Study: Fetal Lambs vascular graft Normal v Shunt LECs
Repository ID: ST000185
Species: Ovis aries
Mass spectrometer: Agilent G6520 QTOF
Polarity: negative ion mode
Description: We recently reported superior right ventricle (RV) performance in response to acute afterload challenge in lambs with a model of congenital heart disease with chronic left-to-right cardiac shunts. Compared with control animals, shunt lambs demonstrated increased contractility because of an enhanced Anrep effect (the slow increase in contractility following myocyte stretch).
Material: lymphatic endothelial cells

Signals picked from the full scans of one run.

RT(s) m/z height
335 826.303 1.7e3
335 296.824 1.7e3
335 1039.892 1.7e3
335 407.928 1.7e3
335 1140.174 1.5e3
335 324.897 1.5e3
336 879.912 5.4e3
336 350.782 3.4e3
336 535.689 3.2e3
336 146.076 2.9e3
336 263.024 2.5e3
336 709.527 1.9e3
336 420.901 1.7e3
336 114.063 1.5e3
337 301.895 3.2e3
337 479.738 2.5e3
337 651.583 2.0e3
337 730.532 1.9e3
337 248.828 1.5e3
338 419.791 4.2e3
338 584.575 2.9e3
338 582.583 2.5e3
338 906.386 2.4e3
338 740.376 2.4e3
338 711.531 2.3e3
338 179.052 2.2e3
338 434.814 2.1e3
338 130.049 2.1e3
338 188.995 2.0e3
338 250.826 1.7e3
339 320.841 3.1e3
339 670.604 2.6e3
339 655.581 1.9e3
339 1090.070 1.9e3
339 1138.186 1.8e3
339 533.691 1.8e3
339 498.753 1.7e3
339 318.910 1.7e3
339 597.633 1.6e3
340 217.020 4.8e3
340 363.839 3.4e3
340 539.685 1.7e3
340 848.376 1.7e3
340 1065.211 1.7e3
340 614.578 1.6e3
341 359.845 5.0e3
341 243.947 4.7e3
341 417.792 3.1e3
341 421.790 3.1e3
341 668.601 2.3e3
341 1063.210 2.1e3
341 382.780 1.8e3
341 262.963 1.6e3
341 779.931 1.5e3
342 303.892 3.7e3
342 1117.067 2.3e3
342 1061.203 2.3e3
342 610.646 2.2e3
342 593.639 1.9e3
342 496.688 1.6e3
343 653.581 2.5e3
343 324.828 2.3e3
343 556.621 1.9e3
343 556.694 1.8e3
343 675.437 1.8e3
343 769.479 1.7e3
343 730.520 1.7e3
343 550.704 1.5e3
343 440.811 1.5e3
343 605.936 1.5e3
344 1029.875 2.4e3
344 1002.136 2.1e3
344 1015.841 2.0e3
344 802.323 2.0e3
344 1175.012 1.8e3
344 1010.883 1.7e3
344 262.894 1.6e3
344 408.825 1.5e3
344 212.017 1.5e3
345 436.817 3.8e3
345 322.837 3.8e3
345 477.741 3.0e3
345 380.787 2.3e3
346 283.250 3.4e3
346 885.349 2.4e3
346 612.653 2.2e3
346 192.880 1.5e3
347 1087.062 3.3e3
347 1142.032 2.3e3
347 1059.200 2.1e3
347 820.364 1.8e3
347 1080.215 1.5e3
348 494.760 2.8e3
348 589.509 1.8e3
348 709.530 1.7e3
349 793.344 4.9e3
349 1084.089 2.8e3
349 130.047 2.5e3
349 593.633 2.1e3
349 214.831 1.9e3
